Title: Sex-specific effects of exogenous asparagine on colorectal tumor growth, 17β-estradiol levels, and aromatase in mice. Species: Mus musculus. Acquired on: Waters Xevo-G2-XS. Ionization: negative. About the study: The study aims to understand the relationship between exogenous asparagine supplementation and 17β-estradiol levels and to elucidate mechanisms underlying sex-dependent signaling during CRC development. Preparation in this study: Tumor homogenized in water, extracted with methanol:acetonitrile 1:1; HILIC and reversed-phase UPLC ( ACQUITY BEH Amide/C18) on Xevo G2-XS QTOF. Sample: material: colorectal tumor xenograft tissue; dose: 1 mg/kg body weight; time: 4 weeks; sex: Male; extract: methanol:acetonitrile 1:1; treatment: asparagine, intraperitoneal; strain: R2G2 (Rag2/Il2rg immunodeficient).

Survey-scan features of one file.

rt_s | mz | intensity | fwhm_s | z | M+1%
150 | 271.165 | 7.7e2 | 2 | - | -
150 | 997.627 | 7.5e2 | 6 | - | -
150 | 1068.604 | 7.4e2 | 3 | - | -
150 | 958.575 | 6.2e3 | 4 | 1 | 52
150 | 1028.655 | 4.0e3 | 4 | 1 | 61
150 | 450.206 | 3.9e3 | 3 | 1 | 21
150 | 1010.603 | 3.0e3 | 4 | 1 | 72
150 | 932.561 | 2.8e3 | 6 | 1 | 53
150 | 1026.641 | 2.7e3 | 4 | 1 | 51
150 | 775.336 | 2.7e3 | 2 | 1 | 34
150 | 966.581 | 2.4e3 | 5 | - | -
150 | 328.039 | 2.3e3 | 3 | - | -
150 | 129.018 | 2.2e3 | 9 | - | -
150 | 417.074 | 2.1e3 | 3 | - | -
150 | 1024.630 | 2.1e3 | 4 | 1 | 52
150 | 353.057 | 1.7e3 | 3 | - | -
150 | 1014.627 | 1.6e3 | 4 | 1 | 49
150 | 982.570 | 1.5e3 | 5 | 1 | 72
150 | 423.101 | 1.4e3 | 3 | - | -
150 | 367.044 | 1.3e3 | 7 | - | -
150 | 635.351 | 1.3e3 | 2 | - | -
150 | 1020.619 | 1.3e3 | 3 | - | -
150 | 1052.647 | 1.2e3 | 3 | 1 | 62
150 | 341.035 | 1.2e3 | 3 | - | -
150 | 1043.629 | 7.5e2 | 4 | - | -
151 | 944.594 | 7.0e3 | 4 | 1 | 51
151 | 984.588 | 4.4e3 | 5 | 1 | 57
151 | 448.134 | 3.7e3 | 3 | 1 | 27
151 | 137.985 | 3.3e3 | 8 | - | -
151 | 972.623 | 3.2e3 | 4 | 1 | 53
151 | 369.060 | 3.1e3 | 4 | - | -
151 | 942.577 | 3.0e3 | 4 | - | -
151 | 970.604 | 2.5e3 | 5 | 1 | 61
151 | 994.610 | 2.4e3 | 4 | 1 | 67
151 | 427.094 | 2.2e3 | 3 | - | -
151 | 1048.632 | 1.6e3 | 4 | 1 | 95
151 | 1022.630 | 1.6e3 | 4 | 1 | 65
151 | 1192.662 | 1.6e3 | 3 | - | -
151 | 991.575 | 1.4e3 | 6 | - | -
151 | 1019.640 | 1.3e3 | 3 | - | -
